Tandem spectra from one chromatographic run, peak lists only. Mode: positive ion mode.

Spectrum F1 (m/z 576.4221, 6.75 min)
mz:141.1132 ab:6
mz:148.9830 ab:5
mz:165.0540 ab:5
mz:177.1056 ab:5
mz:184.1187 ab:5
mz:218.0260 ab:5
mz:271.1478 ab:5
mz:283.2635 ab:15
mz:295.1905 ab:7
mz:300.2952 ab:5
mz:311.2003 ab:5
mz:355.2814 ab:7
mz:451.1978 ab:5
mz:564.4533 ab:5
mz:573.3843 ab:14
mz:573.4565 ab:12
mz:574.3900 ab:6
mz:576.4147 ab:100

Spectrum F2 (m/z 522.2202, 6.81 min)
mz:105.0731 ab:10
mz:122.1080 ab:9
mz:133.0852 ab:17
mz:143.1040 ab:32
mz:159.1187 ab:9
mz:183.2074 ab:26
mz:221.1356 ab:15
mz:223.0600 ab:10
mz:231.1735 ab:10
mz:249.1829 ab:10
mz:255.2069 ab:14
mz:255.2292 ab:12
mz:275.1665 ab:9
mz:327.1991 ab:56
mz:509.4058 ab:100
mz:519.4972 ab:9
mz:520.3586 ab:12
mz:522.2158 ab:40

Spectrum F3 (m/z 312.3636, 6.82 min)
mz:105.0345 ab:2
mz:109.1034 ab:3
mz:121.0993 ab:2
mz:129.9116 ab:2
mz:135.0461 ab:2
mz:145.0945 ab:2
mz:149.0580 ab:4
mz:149.1286 ab:1
mz:185.1562 ab:2
mz:227.1736 ab:2
mz:229.1918 ab:2
mz:247.2410 ab:3
mz:281.7154 ab:2
mz:295.1941 ab:2
mz:297.2569 ab:2
mz:303.1722 ab:2
mz:310.1282 ab:2
mz:312.3601 ab:100

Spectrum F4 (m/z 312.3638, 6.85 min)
mz:86.0041 ab:3
mz:103.0793 ab:2
mz:105.0346 ab:2
mz:118.0688 ab:2
mz:126.0610 ab:2
mz:149.0584 ab:1
mz:155.1017 ab:2
mz:183.1758 ab:2
mz:196.2413 ab:2
mz:205.9990 ab:2
mz:218.0965 ab:2
mz:259.0965 ab:2
mz:279.2214 ab:2
mz:296.3018 ab:2
mz:310.0301 ab:2
mz:310.3067 ab:2
mz:312.3613 ab:100

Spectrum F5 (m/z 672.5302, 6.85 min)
mz:171.1163 ab:9
mz:173.1519 ab:26
mz:215.1440 ab:9
mz:223.1521 ab:9
mz:231.1962 ab:19
mz:281.2440 ab:11
mz:283.2646 ab:17
mz:289.2343 ab:19
mz:294.1340 ab:9
mz:306.1530 ab:9
mz:337.9438 ab:10
mz:353.1762 ab:12
mz:365.1359 ab:10
mz:481.3270 ab:14
mz:526.0887 ab:9
mz:655.4905 ab:17
mz:664.7923 ab:9
mz:672.5209 ab:100

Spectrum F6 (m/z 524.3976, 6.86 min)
mz:133.0865 ab:23
mz:145.1184 ab:5
mz:177.1105 ab:12
mz:183.2070 ab:7
mz:205.1382 ab:5
mz:209.1516 ab:5
mz:221.1380 ab:17
mz:265.1602 ab:4
mz:271.2591 ab:9
mz:283.1778 ab:4
mz:309.1885 ab:9
mz:315.2903 ab:11
mz:327.1996 ab:86
mz:328.2033 ab:9
mz:509.4021 ab:100
mz:510.4042 ab:29
mz:521.2170 ab:4
mz:522.2278 ab:4

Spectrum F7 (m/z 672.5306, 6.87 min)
mz:115.1117 ab:18
mz:133.0851 ab:6
mz:173.1509 ab:25
mz:174.1557 ab:6
mz:175.1307 ab:12
mz:231.1940 ab:25
mz:232.1993 ab:6
mz:233.1723 ab:5
mz:283.2545 ab:5
mz:288.1586 ab:4
mz:289.2341 ab:14
mz:353.1763 ab:5
mz:423.3329 ab:5
mz:552.3775 ab:4
mz:655.5009 ab:19
mz:656.5021 ab:8
mz:662.9684 ab:5
mz:672.5246 ab:100

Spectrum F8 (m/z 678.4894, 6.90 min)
mz:121.0995 ab:2
mz:124.0756 ab:2
mz:228.1305 ab:3
mz:281.2494 ab:2
mz:283.2628 ab:3
mz:307.2533 ab:2
mz:337.1060 ab:3
mz:365.1401 ab:3
mz:371.2321 ab:2
mz:423.7314 ab:2
mz:447.2896 ab:5
mz:485.3352 ab:3
mz:505.3321 ab:2
mz:564.3733 ab:2
mz:674.5263 ab:4
mz:675.4251 ab:2
mz:675.5294 ab:3
mz:678.4838 ab:100

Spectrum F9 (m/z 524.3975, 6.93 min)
mz:95.0851 ab:18
mz:109.0981 ab:12
mz:125.0926 ab:11
mz:133.0829 ab:13
mz:143.1066 ab:39
mz:177.1123 ab:10
mz:183.1059 ab:9
mz:195.1762 ab:8
mz:209.1502 ab:8
mz:229.1347 ab:8
mz:255.1487 ab:8
mz:327.1978 ab:16
mz:328.2045 ab:9
mz:443.3311 ab:100
mz:444.3356 ab:43
mz:509.4024 ab:13
mz:521.2107 ab:10
mz:524.3981 ab:9

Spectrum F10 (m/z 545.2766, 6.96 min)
mz:123.0390 ab:2
mz:142.9372 ab:4
mz:265.1006 ab:2
mz:273.1807 ab:2
mz:281.2465 ab:2
mz:287.1918 ab:2
mz:317.1761 ab:4
mz:329.2083 ab:5
mz:330.2115 ab:2
mz:337.2737 ab:2
mz:387.2446 ab:3
mz:425.3294 ab:3
mz:429.2525 ab:2
mz:441.3168 ab:3
mz:466.4134 ab:4
mz:491.3605 ab:2
mz:507.3323 ab:2
mz:545.2715 ab:100

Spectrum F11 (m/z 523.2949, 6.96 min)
mz:105.0672 ab:6
mz:109.1026 ab:6
mz:125.0941 ab:6
mz:133.0845 ab:9
mz:143.1024 ab:10
mz:145.0982 ab:5
mz:151.1106 ab:6
mz:157.0988 ab:7
mz:177.1099 ab:5
mz:209.1550 ab:11
mz:221.1374 ab:7
mz:327.1996 ab:23
mz:443.3322 ab:100
mz:444.3361 ab:18
mz:489.3524 ab:6
mz:509.4037 ab:28
mz:510.4020 ab:7
mz:521.2112 ab:10

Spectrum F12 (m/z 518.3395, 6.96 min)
mz:105.0343 ab:14
mz:121.1038 ab:13
mz:133.0899 ab:9
mz:177.0891 ab:16
mz:178.0953 ab:14
mz:231.1735 ab:12
mz:239.1424 ab:10
mz:281.2436 ab:32
mz:301.1986 ab:12
mz:402.1985 ab:10
mz:421.3513 ab:100
mz:422.3541 ab:32
mz:438.3711 ab:31
mz:439.3706 ab:26
mz:456.1767 ab:11
mz:476.1763 ab:10
mz:515.3654 ab:22
mz:516.3735 ab:18

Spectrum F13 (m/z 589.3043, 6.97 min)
mz:142.0050 ab:5
mz:142.9347 ab:6
mz:211.1327 ab:6
mz:239.0854 ab:4
mz:265.1123 ab:4
mz:281.2459 ab:4
mz:282.1250 ab:5
mz:371.3024 ab:5
mz:371.8010 ab:5
mz:469.3478 ab:10
mz:485.3400 ab:6
mz:510.3402 ab:4
mz:511.4411 ab:4
mz:546.3591 ab:8
mz:569.3773 ab:7
mz:570.3734 ab:4
mz:587.3889 ab:6
mz:589.2974 ab:100

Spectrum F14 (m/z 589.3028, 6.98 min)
mz:142.9371 ab:4
mz:209.1555 ab:2
mz:282.1260 ab:3
mz:319.1574 ab:2
mz:371.3009 ab:3
mz:380.3020 ab:3
mz:469.3475 ab:4
mz:470.3557 ab:2
mz:485.3428 ab:2
mz:509.3409 ab:3
mz:510.3422 ab:2
mz:510.4350 ab:4
mz:528.3544 ab:2
mz:546.3551 ab:4
mz:551.3628 ab:5
mz:569.3726 ab:4
mz:570.3802 ab:2
mz:589.2958 ab:100

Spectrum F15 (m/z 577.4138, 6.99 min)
mz:121.0644 ab:8
mz:123.0418 ab:10
mz:123.1140 ab:10
mz:143.0826 ab:11
mz:267.1625 ab:24
mz:285.1747 ab:23
mz:303.1805 ab:43
mz:397.3429 ab:100
mz:398.3458 ab:49
mz:399.3534 ab:8
mz:415.3555 ab:15
mz:495.3684 ab:24
mz:496.3584 ab:13
mz:513.3813 ab:9
mz:514.3813 ab:12
mz:575.3458 ab:9
mz:575.4116 ab:72
mz:577.4083 ab:19

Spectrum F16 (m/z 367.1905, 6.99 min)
mz:126.9653 ab:5
mz:128.9806 ab:5
mz:167.0369 ab:4
mz:187.0235 ab:4
mz:208.0873 ab:4
mz:210.1285 ab:4
mz:223.1410 ab:4
mz:243.0924 ab:7
mz:285.1356 ab:13
mz:303.1476 ab:12
mz:319.1575 ab:5
mz:321.1538 ab:5
mz:323.1513 ab:6
mz:333.1655 ab:5
mz:365.1334 ab:100
mz:365.2323 ab:4
mz:365.2630 ab:25
mz:367.1892 ab:5

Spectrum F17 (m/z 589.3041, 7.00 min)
mz:133.0853 ab:2
mz:142.9381 ab:4
mz:151.0337 ab:2
mz:237.0802 ab:2
mz:239.0853 ab:2
mz:243.1153 ab:3
mz:265.1003 ab:2
mz:282.1263 ab:2
mz:309.2733 ab:2
mz:362.7917 ab:2
mz:469.3471 ab:4
mz:485.3440 ab:4
mz:509.3390 ab:2
mz:510.4338 ab:7
mz:546.3541 ab:2
mz:551.3687 ab:3
mz:569.3637 ab:3
mz:589.2975 ab:100

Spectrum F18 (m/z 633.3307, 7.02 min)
mz:133.0851 ab:4
mz:142.9343 ab:5
mz:146.0875 ab:4
mz:177.1094 ab:3
mz:195.0603 ab:4
mz:239.0847 ab:5
mz:283.1070 ab:3
mz:333.2339 ab:3
mz:469.3484 ab:4
mz:513.3760 ab:17
mz:514.3772 ab:5
mz:553.3684 ab:8
mz:625.4139 ab:6
mz:625.9230 ab:3
mz:630.2374 ab:16
mz:631.2419 ab:9
mz:631.4153 ab:5
mz:633.3236 ab:100

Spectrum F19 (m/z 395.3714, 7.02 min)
mz:105.0664 ab:11
mz:107.0680 ab:9
mz:109.0989 ab:7
mz:133.0863 ab:19
mz:135.1157 ab:8
mz:143.0921 ab:9
mz:145.0975 ab:8
mz:151.0961 ab:13
mz:159.1153 ab:16
mz:177.1123 ab:15
mz:195.1210 ab:87
mz:196.1247 ab:7
mz:257.2329 ab:8
mz:271.2618 ab:13
mz:377.3242 ab:100
mz:378.3258 ab:37
mz:379.3258 ab:10
mz:393.3505 ab:9

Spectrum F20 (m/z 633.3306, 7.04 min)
mz:133.0850 ab:4
mz:195.0621 ab:5
mz:255.2322 ab:4
mz:283.1071 ab:4
mz:311.2935 ab:5
mz:377.2586 ab:4
mz:443.3455 ab:4
mz:513.3763 ab:18
mz:514.3792 ab:6
mz:525.3275 ab:4
mz:553.4217 ab:6
mz:622.9418 ab:5
mz:623.4417 ab:5
mz:625.4111 ab:6
mz:630.2396 ab:8
mz:631.2272 ab:5
mz:631.4126 ab:5
mz:633.3235 ab:100

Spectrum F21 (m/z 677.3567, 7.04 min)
mz:142.9363 ab:6
mz:193.0419 ab:6
mz:195.0606 ab:7
mz:239.0802 ab:10
mz:243.1168 ab:7
mz:287.1515 ab:5
mz:309.2825 ab:6
mz:331.1707 ab:5
mz:337.1058 ab:7
mz:365.1377 ab:9
mz:513.3734 ab:6
mz:557.3982 ab:23
mz:558.4025 ab:14
mz:559.4021 ab:7
mz:575.4112 ab:6
mz:576.4022 ab:5
mz:675.4612 ab:11
mz:677.3502 ab:100

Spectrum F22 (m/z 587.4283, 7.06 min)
mz:102.0685 ab:8
mz:133.0835 ab:13
mz:163.1490 ab:7
mz:297.2677 ab:7
mz:312.2570 ab:8
mz:411.3638 ab:10
mz:441.3032 ab:8
mz:509.4036 ab:8
mz:518.9854 ab:7
mz:519.3976 ab:8
mz:571.4327 ab:8
mz:578.9144 ab:35
mz:579.9090 ab:21
mz:580.3882 ab:8
mz:581.3884 ab:10
mz:584.4329 ab:9
mz:585.8731 ab:7
mz:587.4221 ab:100

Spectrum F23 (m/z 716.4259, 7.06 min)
mz:115.1107 ab:8
mz:117.0901 ab:8
mz:185.1334 ab:5
mz:195.1233 ab:5
mz:214.1575 ab:5
mz:221.1379 ab:8
mz:233.1702 ab:6
mz:281.2516 ab:8
mz:289.2342 ab:6
mz:311.2917 ab:16
mz:338.8692 ab:5
mz:352.0684 ab:5
mz:601.4288 ab:11
mz:619.4395 ab:100
mz:620.4435 ab:39
mz:621.4401 ab:17
mz:713.4382 ab:8
mz:714.4436 ab:9

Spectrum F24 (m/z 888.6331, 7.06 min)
mz:99.0447 ab:10
mz:133.0841 ab:8
mz:135.1180 ab:15
mz:215.0303 ab:10
mz:219.2121 ab:11
mz:237.2098 ab:12
mz:263.2380 ab:12
mz:271.1577 ab:9
mz:278.2290 ab:9
mz:281.2449 ab:15
mz:293.2195 ab:9
mz:306.7064 ab:8
mz:331.1655 ab:8
mz:541.3420 ab:9
mz:791.5812 ab:11
mz:795.5385 ab:16
mz:871.6021 ab:15
mz:888.6264 ab:100

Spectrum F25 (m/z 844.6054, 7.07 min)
mz:95.0832 ab:8
mz:99.0422 ab:8
mz:135.1158 ab:7
mz:191.0980 ab:9
mz:213.1844 ab:8
mz:281.2448 ab:30
mz:285.2301 ab:7
mz:309.1941 ab:8
mz:311.2917 ab:8
mz:490.3104 ab:7
mz:746.5628 ab:26
mz:747.5674 ab:9
mz:751.5211 ab:40
mz:752.5215 ab:9
mz:827.5735 ab:17
mz:841.4122 ab:7
mz:841.5414 ab:7
mz:844.6031 ab:100

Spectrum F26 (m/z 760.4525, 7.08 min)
mz:115.1086 ab:5
mz:190.1126 ab:7
mz:211.1183 ab:7
mz:231.0497 ab:6
mz:234.1759 ab:6
mz:261.1295 ab:6
mz:263.2317 ab:6
mz:283.2603 ab:6
mz:311.2862 ab:9
mz:325.2622 ab:7
mz:405.2217 ab:8
mz:645.4587 ab:16
mz:658.5167 ab:13
mz:663.4647 ab:100
mz:664.4680 ab:31
mz:665.4632 ab:16
mz:755.4913 ab:6
mz:757.5344 ab:7

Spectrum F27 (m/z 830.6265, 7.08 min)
mz:115.0739 ab:8
mz:157.1208 ab:9
mz:175.1344 ab:9
mz:215.1650 ab:12
mz:249.0700 ab:6
mz:269.2451 ab:12
mz:281.2430 ab:12
mz:535.8192 ab:6
mz:707.4991 ab:6
mz:747.5627 ab:6
mz:751.5045 ab:10
mz:793.5299 ab:7
mz:805.6844 ab:7
mz:813.5946 ab:7
mz:814.5924 ab:7
mz:827.5723 ab:7
mz:828.5925 ab:7
mz:830.6187 ab:100

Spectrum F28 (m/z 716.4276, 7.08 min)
mz:109.1034 ab:5
mz:117.0903 ab:5
mz:173.1521 ab:12
mz:177.1117 ab:6
mz:231.1924 ab:8
mz:243.1759 ab:7
mz:244.1744 ab:6
mz:255.1562 ab:8
mz:269.7160 ab:8
mz:311.2966 ab:7
mz:349.2576 ab:5
mz:371.2421 ab:5
mz:463.2458 ab:8
mz:619.4392 ab:100
mz:620.4437 ab:22
mz:621.4539 ab:6
mz:710.4403 ab:8
mz:713.4545 ab:7

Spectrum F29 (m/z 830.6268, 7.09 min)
mz:115.0752 ab:7
mz:133.0926 ab:5
mz:157.1220 ab:14
mz:158.1231 ab:7
mz:215.1624 ab:14
mz:216.1630 ab:5
mz:233.1697 ab:5
mz:269.2486 ab:10
mz:273.2047 ab:11
mz:281.2467 ab:4
mz:311.2948 ab:5
mz:427.2105 ab:4
mz:428.2190 ab:6
mz:751.5209 ab:9
mz:793.5216 ab:6
mz:813.6050 ab:11
mz:814.5964 ab:6
mz:830.6182 ab:100

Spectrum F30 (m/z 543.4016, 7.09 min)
mz:102.0678 ab:9
mz:124.0800 ab:8
mz:133.0827 ab:7
mz:155.0968 ab:5
mz:177.1053 ab:7
mz:348.9827 ab:5
mz:359.2184 ab:5
mz:436.7737 ab:7
mz:497.8053 ab:5
mz:505.3454 ab:6
mz:525.3713 ab:5
mz:534.8830 ab:31
mz:535.3823 ab:26
mz:535.8817 ab:10
mz:536.3876 ab:7
mz:537.3594 ab:13
mz:541.3792 ab:9
mz:543.3960 ab:100

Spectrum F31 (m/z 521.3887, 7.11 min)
mz:124.0764 ab:9
mz:133.0858 ab:9
mz:138.0643 ab:5
mz:143.1072 ab:8
mz:147.1179 ab:5
mz:359.2032 ab:5
mz:385.2402 ab:5
mz:405.2146 ab:7
mz:435.2099 ab:5
mz:439.1638 ab:6
mz:472.8375 ab:10
mz:512.8684 ab:47
mz:513.3671 ab:54
mz:513.8729 ab:10
mz:515.3475 ab:22
mz:515.8543 ab:7
mz:519.3207 ab:9
mz:521.3826 ab:100

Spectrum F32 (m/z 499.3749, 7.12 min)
mz:274.1834 ab:5
mz:329.3039 ab:6
mz:339.7186 ab:6
mz:384.2309 ab:8
mz:392.7472 ab:7
mz:393.2495 ab:6
mz:395.2237 ab:9
mz:399.2612 ab:5
mz:482.8460 ab:5
mz:490.8568 ab:92
mz:491.3593 ab:55
mz:491.8549 ab:20
mz:492.3678 ab:7
mz:493.3354 ab:32
mz:493.8385 ab:13
mz:496.3148 ab:7
mz:497.3590 ab:36
mz:499.3698 ab:100

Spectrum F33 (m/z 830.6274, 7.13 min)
mz:97.1009 ab:6
mz:99.0796 ab:6
mz:205.0982 ab:6
mz:215.1633 ab:8
mz:269.2446 ab:9
mz:273.2035 ab:11
mz:315.2890 ab:6
mz:342.2705 ab:5
mz:429.2122 ab:6
mz:430.2055 ab:8
mz:465.3408 ab:8
mz:569.3099 ab:6
mz:777.5258 ab:6
mz:793.5302 ab:6
mz:814.5941 ab:6
mz:827.0367 ab:8
mz:828.5612 ab:6
mz:830.6169 ab:100

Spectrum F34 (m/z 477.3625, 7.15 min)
mz:131.0720 ab:11
mz:133.0818 ab:9
mz:153.1270 ab:8
mz:221.1296 ab:9
mz:330.2397 ab:11
mz:370.7350 ab:10
mz:377.2162 ab:8
mz:439.3495 ab:7
mz:458.3970 ab:9
mz:460.3369 ab:8
mz:460.8272 ab:9
mz:468.8430 ab:100
mz:469.3467 ab:50
mz:469.8469 ab:15
mz:470.3446 ab:8
mz:471.3214 ab:27
mz:471.8228 ab:9
mz:477.3574 ab:81

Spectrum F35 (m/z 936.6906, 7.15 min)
mz:97.0969 ab:4
mz:113.0614 ab:3
mz:215.1235 ab:3
mz:221.1295 ab:3
mz:252.9725 ab:3
mz:262.1873 ab:3
mz:277.1388 ab:3
mz:295.1733 ab:4
mz:309.2742 ab:3
mz:370.2097 ab:4
mz:413.2622 ab:3
mz:455.3034 ab:4
mz:497.3480 ab:4
mz:820.0359 ab:3
mz:919.6520 ab:7
mz:920.6586 ab:8
mz:934.5868 ab:5
mz:936.6819 ab:100

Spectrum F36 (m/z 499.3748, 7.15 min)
mz:133.0865 ab:11
mz:176.1355 ab:6
mz:177.0887 ab:7
mz:239.1057 ab:6
mz:252.1447 ab:7
mz:455.3501 ab:10
mz:465.3264 ab:11
mz:479.3878 ab:9
mz:480.3544 ab:8
mz:482.3821 ab:9
mz:483.3757 ab:10
mz:490.8622 ab:10
mz:491.3560 ab:9
mz:491.8586 ab:12
mz:496.3348 ab:6
mz:496.3857 ab:7
mz:497.3570 ab:100
mz:499.3708 ab:43

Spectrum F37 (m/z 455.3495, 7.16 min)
mz:102.0644 ab:8
mz:133.0878 ab:10
mz:183.0439 ab:6
mz:303.2031 ab:6
mz:325.2910 ab:8
mz:337.2278 ab:6
mz:340.3419 ab:6
mz:348.7220 ab:8
mz:424.8245 ab:6
mz:438.3191 ab:7
mz:439.3516 ab:7
mz:446.8293 ab:100
mz:447.3291 ab:41
mz:447.8386 ab:7
mz:449.3096 ab:18
mz:449.8088 ab:24
mz:453.3486 ab:6
mz:455.3460 ab:51

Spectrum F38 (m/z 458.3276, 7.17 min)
mz:177.1072 ab:15
mz:197.2252 ab:14
mz:232.1302 ab:20
mz:257.2308 ab:12
mz:276.1666 ab:16
mz:340.2022 ab:17
mz:351.1984 ab:14
mz:446.8290 ab:20
mz:447.3333 ab:36
mz:447.8295 ab:17
mz:448.3293 ab:12
mz:449.3074 ab:100
mz:449.8122 ab:53
mz:450.3084 ab:14
mz:455.3455 ab:13
mz:455.8490 ab:18
mz:456.3479 ab:16
mz:458.3255 ab:48

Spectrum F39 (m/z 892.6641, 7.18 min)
mz:177.1092 ab:5
mz:209.1527 ab:5
mz:311.1267 ab:5
mz:311.2932 ab:6
mz:349.1844 ab:6
mz:402.9285 ab:6
mz:458.3590 ab:6
mz:463.3227 ab:6
mz:479.4052 ab:6
mz:561.3409 ab:15
mz:565.3496 ab:6
mz:638.4113 ab:8
mz:640.4202 ab:5
mz:641.4222 ab:5
mz:679.4728 ab:5
mz:875.6273 ab:9
mz:876.6425 ab:6
mz:892.6533 ab:100

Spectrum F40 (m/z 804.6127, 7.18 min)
mz:133.0830 ab:7
mz:311.1889 ab:5
mz:311.2950 ab:4
mz:329.1918 ab:4
mz:367.2054 ab:3
mz:391.2809 ab:3
mz:471.2353 ab:11
mz:472.2256 ab:5
mz:473.2307 ab:4
mz:547.4004 ab:6
mz:548.3996 ab:7
mz:591.3567 ab:4
mz:631.3099 ab:3
mz:787.5754 ab:9
mz:788.5787 ab:6
mz:801.5070 ab:4
mz:802.4971 ab:3
mz:804.6034 ab:100

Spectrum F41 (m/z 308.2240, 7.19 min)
mz:101.0596 ab:8
mz:105.0683 ab:10
mz:118.0395 ab:27
mz:118.0751 ab:12
mz:124.9874 ab:7
mz:133.0636 ab:38
mz:134.0668 ab:19
mz:135.0433 ab:28
mz:142.9756 ab:7
mz:146.0716 ab:11
mz:151.1049 ab:9
mz:161.0587 ab:99
mz:161.0944 ab:52
mz:162.0594 ab:30
mz:179.0688 ab:100
mz:180.0742 ab:24
mz:203.1062 ab:12
mz:255.1002 ab:15

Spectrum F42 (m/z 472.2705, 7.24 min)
mz:111.1152 ab:40
mz:119.0812 ab:28
mz:125.0919 ab:28
mz:127.1103 ab:27
mz:142.9362 ab:31
mz:149.0316 ab:27
mz:160.1210 ab:28
mz:199.1681 ab:100
mz:203.1866 ab:29
mz:219.1713 ab:36
mz:239.0708 ab:27
mz:257.0819 ab:38
mz:258.1917 ab:36
mz:367.1842 ab:44
mz:391.2711 ab:32
mz:392.3634 ab:28
mz:428.1629 ab:29
mz:455.3292 ab:36

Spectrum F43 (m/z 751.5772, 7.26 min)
mz:102.0667 ab:9
mz:115.1100 ab:10
mz:117.0920 ab:6
mz:124.0803 ab:11
mz:133.0839 ab:28
mz:144.0753 ab:7
mz:146.0919 ab:9
mz:166.0863 ab:7
mz:173.1511 ab:22
mz:175.1299 ab:7
mz:177.1118 ab:16
mz:231.1917 ab:8
mz:377.2113 ab:6
mz:743.0606 ab:7
mz:743.5630 ab:10
mz:748.4860 ab:8
mz:749.1240 ab:6
mz:751.5721 ab:100

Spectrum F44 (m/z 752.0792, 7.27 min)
mz:102.0665 ab:7
mz:115.0736 ab:8
mz:115.1118 ab:11
mz:117.0908 ab:9
mz:124.0800 ab:6
mz:133.0879 ab:5
mz:173.1520 ab:15
mz:175.1314 ab:6
mz:177.1099 ab:5
mz:231.1935 ab:15
mz:233.1724 ab:5
mz:291.2142 ab:5
mz:312.2874 ab:5
mz:397.1906 ab:5
mz:485.3335 ab:6
mz:749.4990 ab:5
mz:750.4931 ab:5
mz:752.0726 ab:100

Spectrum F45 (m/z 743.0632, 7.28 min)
mz:115.1124 ab:27
mz:117.0901 ab:25
mz:133.0829 ab:29
mz:159.1353 ab:17
mz:173.1532 ab:100
mz:174.1503 ab:22
mz:175.1312 ab:40
mz:177.1109 ab:22
mz:221.1380 ab:20
mz:230.1470 ab:18
mz:231.1939 ab:42
mz:233.1719 ab:32
mz:234.1751 ab:29
mz:250.1978 ab:18
mz:269.7175 ab:19
mz:295.6880 ab:18
mz:347.2786 ab:19
mz:463.3653 ab:19

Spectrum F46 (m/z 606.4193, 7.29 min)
mz:116.0812 ab:5
mz:133.0841 ab:13
mz:155.0720 ab:8
mz:177.1113 ab:6
mz:234.1468 ab:5
mz:283.2617 ab:51
mz:284.2664 ab:6
mz:287.1729 ab:5
mz:303.1445 ab:5
mz:431.3530 ab:5
mz:577.8669 ab:5
mz:597.9090 ab:12
mz:598.4001 ab:6
mz:598.9028 ab:8
mz:600.3831 ab:7
mz:603.4122 ab:12
mz:604.3198 ab:6
mz:606.4131 ab:100

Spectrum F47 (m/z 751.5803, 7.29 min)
mz:115.1121 ab:16
mz:117.0897 ab:10
mz:133.0852 ab:5
mz:173.1528 ab:22
mz:177.1102 ab:6
mz:233.1761 ab:6
mz:280.1825 ab:4
mz:291.2077 ab:4
mz:365.1374 ab:4
mz:393.3012 ab:4
mz:743.0638 ab:7
mz:743.5532 ab:5
mz:744.0594 ab:5
mz:744.5504 ab:4
mz:745.5427 ab:4
mz:748.4971 ab:4
mz:749.5139 ab:4
mz:751.5707 ab:100

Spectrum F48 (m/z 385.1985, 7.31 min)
mz:124.0003 ab:6
mz:127.0698 ab:7
mz:131.0835 ab:6
mz:178.0777 ab:6
mz:193.2007 ab:6
mz:239.0875 ab:6
mz:252.1007 ab:6
mz:272.0670 ab:49
mz:273.0692 ab:42
mz:280.0426 ab:6
mz:284.1398 ab:7
mz:290.0752 ab:6
mz:291.0685 ab:6
mz:321.1553 ab:6
mz:324.3234 ab:8
mz:355.1714 ab:6
mz:383.2744 ab:52
mz:385.1932 ab:100

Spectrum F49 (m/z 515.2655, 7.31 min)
mz:142.9386 ab:4
mz:177.0905 ab:3
mz:232.0673 ab:2
mz:239.1520 ab:2
mz:262.2197 ab:2
mz:312.1983 ab:2
mz:397.2690 ab:5
mz:398.2782 ab:4
mz:411.3023 ab:2
mz:435.3008 ab:2
mz:436.4031 ab:4
mz:437.4010 ab:3
mz:455.3106 ab:4
mz:456.3235 ab:2
mz:481.3357 ab:2
mz:498.3643 ab:2
mz:513.3557 ab:17
mz:515.2607 ab:100

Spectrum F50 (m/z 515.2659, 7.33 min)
mz:133.0839 ab:2
mz:142.9389 ab:4
mz:177.0886 ab:2
mz:210.1142 ab:3
mz:283.2518 ab:3
mz:367.2765 ab:2
mz:391.3400 ab:2
mz:397.2697 ab:3
mz:398.2647 ab:3
mz:411.3007 ab:3
mz:412.3135 ab:2
mz:435.3039 ab:2
mz:436.3990 ab:7
mz:455.3105 ab:4
mz:456.3248 ab:3
mz:512.3423 ab:2
mz:513.3546 ab:19
mz:515.2607 ab:100

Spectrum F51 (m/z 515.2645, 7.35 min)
mz:133.0835 ab:12
mz:168.1050 ab:7
mz:245.1383 ab:8
mz:259.1268 ab:9
mz:283.1809 ab:10
mz:283.2608 ab:100
mz:284.2654 ab:18
mz:285.1695 ab:8
mz:397.2694 ab:32
mz:398.2674 ab:17
mz:439.2789 ab:12
mz:454.2966 ab:8
mz:455.3109 ab:16
mz:456.3229 ab:20
mz:509.8512 ab:9
mz:510.3434 ab:7
mz:513.3522 ab:74
mz:515.2595 ab:55

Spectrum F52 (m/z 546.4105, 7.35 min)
mz:114.0614 ab:17
mz:115.0338 ab:20
mz:133.0940 ab:16
mz:157.0489 ab:17
mz:175.0975 ab:18
mz:199.0868 ab:16
mz:219.0959 ab:16
mz:264.1710 ab:20
mz:283.2620 ab:100
mz:285.2736 ab:17
mz:312.3026 ab:18
mz:313.2259 ab:17
mz:341.2559 ab:18
mz:347.1649 ab:29
mz:355.2838 ab:16
mz:373.1843 ab:18
mz:403.2838 ab:17
mz:546.4023 ab:100

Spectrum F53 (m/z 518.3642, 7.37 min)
mz:102.0664 ab:11
mz:125.0585 ab:11
mz:137.0569 ab:9
mz:232.0781 ab:9
mz:283.2622 ab:100
mz:284.2679 ab:24
mz:368.7729 ab:11
mz:376.7762 ab:15
mz:509.8458 ab:70
mz:510.3490 ab:26
mz:510.9049 ab:9
mz:512.3200 ab:12
mz:512.8297 ab:12
mz:515.1334 ab:9
mz:515.2557 ab:22
mz:515.3651 ab:19
mz:516.2654 ab:10
mz:518.3602 ab:59

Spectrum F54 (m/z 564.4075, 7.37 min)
mz:102.0696 ab:8
mz:123.1162 ab:8
mz:133.0842 ab:13
mz:177.1052 ab:9
mz:283.2600 ab:92
mz:284.2628 ab:30
mz:291.1484 ab:10
mz:355.2163 ab:9
mz:399.8296 ab:9
mz:412.7532 ab:9
mz:510.1906 ab:9
mz:523.2696 ab:10
mz:543.3883 ab:9
mz:555.8893 ab:24
mz:556.3907 ab:16
mz:556.9008 ab:16
mz:561.9299 ab:10
mz:564.4009 ab:100

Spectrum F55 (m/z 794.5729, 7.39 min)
mz:133.0828 ab:1
mz:173.1522 ab:5
mz:221.1356 ab:2
mz:331.2172 ab:2
mz:389.2494 ab:1
mz:427.2992 ab:2
mz:431.0390 ab:1
mz:449.8054 ab:1
mz:451.9584 ab:1
mz:505.3279 ab:2
mz:563.3742 ab:2
mz:621.4131 ab:2
mz:774.5823 ab:1
mz:790.6114 ab:7
mz:791.6165 ab:6
mz:792.4681 ab:1
mz:792.6108 ab:2
mz:794.5671 ab:100

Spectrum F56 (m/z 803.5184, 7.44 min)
mz:283.2646 ab:12
mz:284.2625 ab:10
mz:311.2891 ab:6
mz:339.0887 ab:3
mz:339.2315 ab:4
mz:340.1843 ab:3
mz:350.1125 ab:3
mz:475.3350 ab:3
mz:547.2659 ab:4
mz:560.2869 ab:3
mz:782.5309 ab:8
mz:783.5312 ab:3
mz:797.0235 ab:6
mz:797.5088 ab:5
mz:799.5582 ab:13
mz:800.5641 ab:5
mz:801.5615 ab:3
mz:803.5115 ab:100

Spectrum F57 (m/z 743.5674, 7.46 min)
mz:115.1103 ab:19
mz:117.0898 ab:20
mz:173.1523 ab:50
mz:175.1323 ab:19
mz:231.1948 ab:39
mz:233.1741 ab:18
mz:269.7187 ab:24
mz:289.2358 ab:14
mz:291.2153 ab:8
mz:298.7403 ab:13
mz:311.2932 ab:14
mz:327.7572 ab:21
mz:328.2602 ab:7
mz:347.2778 ab:8
mz:385.8006 ab:9
mz:405.3159 ab:8
mz:741.9711 ab:9
mz:743.5615 ab:100

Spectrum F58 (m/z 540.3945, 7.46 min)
mz:146.1092 ab:3
mz:159.1161 ab:4
mz:200.1682 ab:3
mz:234.1514 ab:3
mz:235.2113 ab:3
mz:248.9164 ab:3
mz:283.2590 ab:4
mz:327.1958 ab:5
mz:339.7626 ab:3
mz:355.2013 ab:3
mz:457.3480 ab:100
mz:458.3521 ab:53
mz:459.3544 ab:16
mz:505.3405 ab:4
mz:522.4194 ab:3
mz:537.4293 ab:4
mz:538.3724 ab:4
mz:540.3887 ab:12

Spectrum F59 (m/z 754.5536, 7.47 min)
mz:115.1115 ab:9
mz:117.0899 ab:4
mz:169.0859 ab:2
mz:173.1535 ab:8
mz:174.1564 ab:2
mz:175.1321 ab:3
mz:214.1535 ab:2
mz:231.1944 ab:4
mz:233.1761 ab:3
mz:283.2621 ab:8
mz:284.2675 ab:2
mz:311.2907 ab:2
mz:487.3195 ab:2
mz:743.5552 ab:3
mz:751.5712 ab:79
mz:752.0736 ab:100
mz:752.5761 ab:40
mz:754.5500 ab:42

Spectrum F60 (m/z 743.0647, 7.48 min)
mz:115.1104 ab:24
mz:117.0890 ab:20
mz:173.1527 ab:52
mz:174.1557 ab:7
mz:231.1937 ab:27
mz:233.1739 ab:23
mz:269.7172 ab:18
mz:289.2345 ab:19
mz:291.2159 ab:7
mz:298.7401 ab:13
mz:308.2396 ab:8
mz:311.2906 ab:10
mz:327.7580 ab:14
mz:328.2632 ab:7
mz:347.2734 ab:14
mz:385.7992 ab:7
mz:414.8258 ab:8
mz:743.0577 ab:100

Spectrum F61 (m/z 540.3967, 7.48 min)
mz:107.0879 ab:11
mz:133.0984 ab:18
mz:137.1383 ab:10
mz:143.1063 ab:11
mz:147.1154 ab:10
mz:157.0837 ab:15
mz:163.9625 ab:12
mz:177.1147 ab:16
mz:195.0593 ab:11
mz:202.0996 ab:11
mz:283.2591 ab:11
mz:310.2994 ab:11
mz:311.2850 ab:14
mz:423.2604 ab:13
mz:457.3493 ab:100
mz:458.3524 ab:56
mz:459.3509 ab:11
mz:540.3953 ab:31

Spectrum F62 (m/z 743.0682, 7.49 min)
mz:115.1110 ab:16
mz:117.0890 ab:8
mz:173.1523 ab:31
mz:174.1561 ab:7
mz:175.1330 ab:9
mz:231.1949 ab:18
mz:233.1740 ab:14
mz:269.7204 ab:12
mz:272.1979 ab:5
mz:289.2373 ab:14
mz:291.2150 ab:6
mz:298.7399 ab:11
mz:327.7591 ab:8
mz:328.2593 ab:5
mz:356.7794 ab:6
mz:357.2811 ab:5
mz:385.8021 ab:7
mz:743.0576 ab:100

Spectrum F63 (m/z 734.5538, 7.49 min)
mz:115.1101 ab:57
mz:117.0911 ab:49
mz:173.1534 ab:100
mz:174.1561 ab:33
mz:175.1311 ab:64
mz:231.1945 ab:73
mz:233.1737 ab:39
mz:249.2109 ab:24
mz:261.2012 ab:23
mz:289.2365 ab:47
mz:290.2366 ab:18
mz:291.2148 ab:43
mz:347.2771 ab:30
mz:349.2539 ab:16
mz:465.3392 ab:37
mz:581.4247 ab:17
mz:697.5116 ab:22
mz:731.4420 ab:17

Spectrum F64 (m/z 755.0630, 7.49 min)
mz:115.1113 ab:10
mz:117.0891 ab:7
mz:173.1527 ab:17
mz:174.1549 ab:4
mz:175.1289 ab:3
mz:231.1939 ab:6
mz:233.1740 ab:3
mz:283.2604 ab:6
mz:299.2447 ab:3
mz:313.1986 ab:3
mz:327.7598 ab:4
mz:365.1293 ab:3
mz:743.5613 ab:4
mz:744.0571 ab:5
mz:751.5728 ab:67
mz:752.0727 ab:100
mz:752.5757 ab:43
mz:753.0770 ab:25

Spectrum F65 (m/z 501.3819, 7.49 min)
mz:101.0586 ab:6
mz:108.0839 ab:6
mz:115.1105 ab:5
mz:137.1313 ab:6
mz:185.1505 ab:6
mz:187.7840 ab:8
mz:209.0146 ab:6
mz:241.1977 ab:7
mz:243.2305 ab:6
mz:252.3025 ab:6
mz:253.1337 ab:6
mz:257.1573 ab:7
mz:309.2728 ab:8
mz:364.2926 ab:6
mz:483.3525 ab:6
mz:498.3573 ab:11
mz:499.3721 ab:20
mz:501.3746 ab:100

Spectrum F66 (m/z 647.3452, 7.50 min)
mz:124.0843 ab:5
mz:141.1113 ab:8
mz:155.0990 ab:5
mz:227.1973 ab:5
mz:237.0743 ab:5
mz:239.0857 ab:10
mz:283.1131 ab:6
mz:340.1657 ab:6
mz:353.2126 ab:7
mz:391.2831 ab:6
mz:444.3052 ab:5
mz:527.3872 ab:21
mz:528.3893 ab:10
mz:567.3849 ab:5
mz:568.3850 ab:6
mz:645.3871 ab:6
mz:645.4243 ab:10
mz:647.3409 ab:100

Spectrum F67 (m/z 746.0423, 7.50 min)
mz:115.1113 ab:24
mz:117.0900 ab:18
mz:173.1523 ab:49
mz:174.1546 ab:8
mz:175.1300 ab:8
mz:231.1938 ab:39
mz:233.1733 ab:21
mz:269.7167 ab:26
mz:289.2377 ab:11
mz:298.7404 ab:7
mz:299.2401 ab:11
mz:327.7591 ab:12
mz:328.2585 ab:13
mz:347.2790 ab:11
mz:743.0571 ab:75
mz:743.5582 ab:100
mz:744.0614 ab:39
mz:746.0389 ab:23

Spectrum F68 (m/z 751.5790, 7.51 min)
mz:115.1101 ab:5
mz:117.0893 ab:5
mz:118.0937 ab:2
mz:173.1530 ab:12
mz:174.1551 ab:1
mz:175.1303 ab:1
mz:176.1339 ab:1
mz:231.1944 ab:3
mz:233.1728 ab:4
mz:291.2193 ab:2
mz:298.7342 ab:1
mz:327.7570 ab:1
mz:743.0607 ab:3
mz:743.5564 ab:2
mz:746.0335 ab:1
mz:749.1796 ab:1
mz:749.5315 ab:1
mz:751.5728 ab:100

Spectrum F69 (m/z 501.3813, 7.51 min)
mz:112.1036 ab:5
mz:117.0900 ab:6
mz:190.0960 ab:6
mz:202.0996 ab:6
mz:214.1622 ab:5
mz:227.1288 ab:5
mz:243.1283 ab:5
mz:283.2542 ab:5
mz:289.2361 ab:5
mz:309.2829 ab:6
mz:347.1425 ab:6
mz:407.3181 ab:6
mz:466.3186 ab:5
mz:467.3238 ab:8
mz:495.6026 ab:5
mz:498.3572 ab:12
mz:499.3725 ab:14
mz:501.3750 ab:100

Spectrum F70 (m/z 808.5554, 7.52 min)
mz:109.0306 ab:12
mz:119.0850 ab:13
mz:155.0991 ab:15
mz:217.0670 ab:12
mz:256.1605 ab:12
mz:283.2635 ab:18
mz:285.2679 ab:19
mz:318.2010 ab:13
mz:330.2144 ab:13
mz:339.2423 ab:13
mz:421.2586 ab:12
mz:438.2467 ab:13
mz:525.2860 ab:12
mz:764.1400 ab:12
mz:787.5667 ab:16
mz:804.5804 ab:35
mz:805.5097 ab:20
mz:808.5448 ab:100

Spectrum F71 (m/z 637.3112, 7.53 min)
mz:117.0964 ab:13
mz:124.0776 ab:20
mz:147.1159 ab:25
mz:163.0173 ab:25
mz:190.1234 ab:12
mz:212.1333 ab:19
mz:221.1399 ab:25
mz:239.0473 ab:12
mz:279.8261 ab:12
mz:337.0239 ab:34
mz:338.0325 ab:13
mz:374.2294 ab:12
mz:385.2621 ab:12
mz:561.3781 ab:21
mz:581.2396 ab:26
mz:587.4228 ab:14
mz:589.8981 ab:14
mz:637.3056 ab:100

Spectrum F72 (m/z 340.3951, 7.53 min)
mz:163.0757 ab:26
mz:183.1351 ab:3
mz:207.0674 ab:4
mz:223.1697 ab:4
mz:255.2099 ab:4
mz:261.2221 ab:4
mz:279.2345 ab:4
mz:297.2983 ab:4
mz:313.2729 ab:5
mz:331.2141 ab:3
mz:338.1033 ab:9
mz:340.3915 ab:100

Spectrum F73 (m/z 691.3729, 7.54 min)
mz:142.9369 ab:2
mz:195.0593 ab:2
mz:239.0863 ab:3
mz:283.1152 ab:2
mz:287.1494 ab:4
mz:309.1248 ab:2
mz:391.2802 ab:2
mz:392.2841 ab:2
mz:527.3918 ab:2
mz:528.3930 ab:3
mz:571.4183 ab:36
mz:572.4193 ab:8
mz:573.4251 ab:3
mz:587.4107 ab:2
mz:589.4203 ab:3
mz:590.4245 ab:3
mz:591.4370 ab:3
mz:691.3654 ab:100

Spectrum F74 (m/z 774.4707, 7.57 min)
mz:117.0900 ab:2
mz:173.1516 ab:4
mz:175.1290 ab:2
mz:203.1779 ab:2
mz:343.2787 ab:2
mz:527.9551 ab:3
mz:650.4299 ab:3
mz:659.4716 ab:5
mz:674.5271 ab:2
mz:677.4809 ab:100
mz:678.4813 ab:44
mz:679.4841 ab:11
mz:680.4875 ab:2
mz:691.3667 ab:2
mz:692.3715 ab:2
mz:693.4544 ab:2
mz:719.5569 ab:2
mz:757.4274 ab:3

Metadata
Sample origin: Homo sapiens
Acquired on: maXis
Material: skin swab
Study: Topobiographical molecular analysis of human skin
